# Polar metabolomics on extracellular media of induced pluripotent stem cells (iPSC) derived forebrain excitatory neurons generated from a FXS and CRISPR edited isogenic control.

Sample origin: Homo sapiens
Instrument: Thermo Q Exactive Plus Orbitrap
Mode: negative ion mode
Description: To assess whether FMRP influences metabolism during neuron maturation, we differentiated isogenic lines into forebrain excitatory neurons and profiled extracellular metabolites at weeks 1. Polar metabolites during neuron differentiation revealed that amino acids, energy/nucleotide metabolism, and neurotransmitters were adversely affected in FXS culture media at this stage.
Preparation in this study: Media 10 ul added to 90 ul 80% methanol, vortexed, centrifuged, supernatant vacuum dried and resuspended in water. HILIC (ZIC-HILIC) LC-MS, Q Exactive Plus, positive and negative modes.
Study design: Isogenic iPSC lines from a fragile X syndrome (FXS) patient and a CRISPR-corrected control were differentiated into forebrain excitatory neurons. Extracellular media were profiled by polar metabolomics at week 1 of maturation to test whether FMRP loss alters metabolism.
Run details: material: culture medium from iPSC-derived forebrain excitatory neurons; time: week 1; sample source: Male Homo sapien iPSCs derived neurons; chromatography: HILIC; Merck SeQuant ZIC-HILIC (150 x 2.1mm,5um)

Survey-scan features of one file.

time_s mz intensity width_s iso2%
216 166.017 4.4e4 12 -
216 164.020 3.4e4 10 -
216 110.071 3.4e4 10 -
217 71.012 4.6e4 27 -
217 145.059 4.6e4 9 -
219 227.104 1.4e5 35 -
219 106.043 9.6e4 12 -
219 219.088 8.0e4 38 -
219 121.003 7.0e4 23 -
219 192.077 6.3e4 26 -
219 83.032 6.0e4 14 -
219 137.054 5.5e4 23 -
219 254.116 5.0e4 55 -
219 179.093 5.0e4 22 -
219 124.039 4.6e4 30 -
219 217.109 4.6e4 14 -
219 188.046 4.6e4 12 -
219 151.039 4.5e4 20 -
219 211.098 4.4e4 29 -
219 107.060 4.3e4 9 -
219 107.039 4.3e4 9 -
219 211.081 4.1e4 14 -
219 167.045 3.9e4 10 -
219 221.068 3.8e4 9 -
220 117.020 2.5e5 13 -
220 159.030 2.2e5 174 -
220 119.035 1.1e5 88 -
220 106.036 9.2e4 12 -
220 123.066 7.9e4 62 -
220 93.019 7.9e4 56 -
220 76.987 7.0e4 6 -
220 126.030 6.4e4 17 -
220 109.051 6.2e4 7 -
220 124.059 5.8e4 13 -
220 206.068 5.6e4 19 -
220 124.014 5.2e4 23 -
220 107.031 5.1e4 26 -
220 139.061 5.0e4 16 -
220 141.020 5.0e4 12 -
220 119.048 5.0e4 14 -
220 199.081 4.9e4 10 -
220 186.067 4.8e4 20 -
220 208.062 4.8e4 6 -
220 153.066 4.6e4 13 -
220 175.098 4.5e4 12 -
220 214.092 4.5e4 9 -
220 127.014 4.4e4 10 -
220 160.087 4.4e4 19 -
220 103.029 4.0e4 13 -
220 121.014 3.8e4 17 -
220 174.030 3.8e4 12 -
220 139.006 3.8e4 19 -
220 85.039 3.5e4 14 -
222 135.050 6.8e4 124 -
223 203.001 3.8e4 6 -
225 248.973 3.2e4 6 -
225 128.071 3.1e4 7 -
226 133.991 2.8e5 16 -
226 140.107 3.6e4 17 -
229 169.069 2.2e5 17 -
229 117.020 1.8e5 9 -
229 215.068 7.1e4 20 -
229 166.017 4.8e4 19 -
229 174.030 4.5e4 6 -
229 346.130 4.4e4 10 -
229 80.010 4.0e4 14 -
229 284.127 3.9e4 22 -
229 188.046 3.7e4 7 -
229 194.057 3.4e4 6 -
229 221.068 3.6e4 14 -
230 214.109 6.9e4 30 -
230 122.060 6.7e4 16 -
230 263.077 6.2e4 33 -
230 137.071 5.8e4 26 -
230 230.041 5.1e4 13 -
230 344.130 5.1e4 10 -
230 145.059 4.9e4 9 -
230 125.071 4.9e4 13 -
230 199.098 4.3e4 23 -
230 290.116 3.8e4 36 -
230 213.097 3.4e4 6 -
230 228.100 3.3e4 4 -
230 130.050 3.3e4 7 -
230 293.127 3.2e4 10 -
230 240.108 3.1e4 4 -
232 166.050 1.8e5 19 -
232 345.126 1.8e5 10 -
232 138.055 1.2e5 20 -
232 115.003 8.7e4 138 -
232 205.092 4.9e4 17 -
233 165.018 4.0e4 6 -
235 164.034 5.0e4 19 -
235 192.088 3.6e4 13 -
236 144.066 1.5e5 56 -
236 117.927 3.6e4 6 -
236 255.089 5.8e4 26 -
238 224.104 1.5e5 26 -
238 117.054 3.9e4 6 -
239 117.020 2.0e5 7 -
239 136.039 5.8e4 39 -
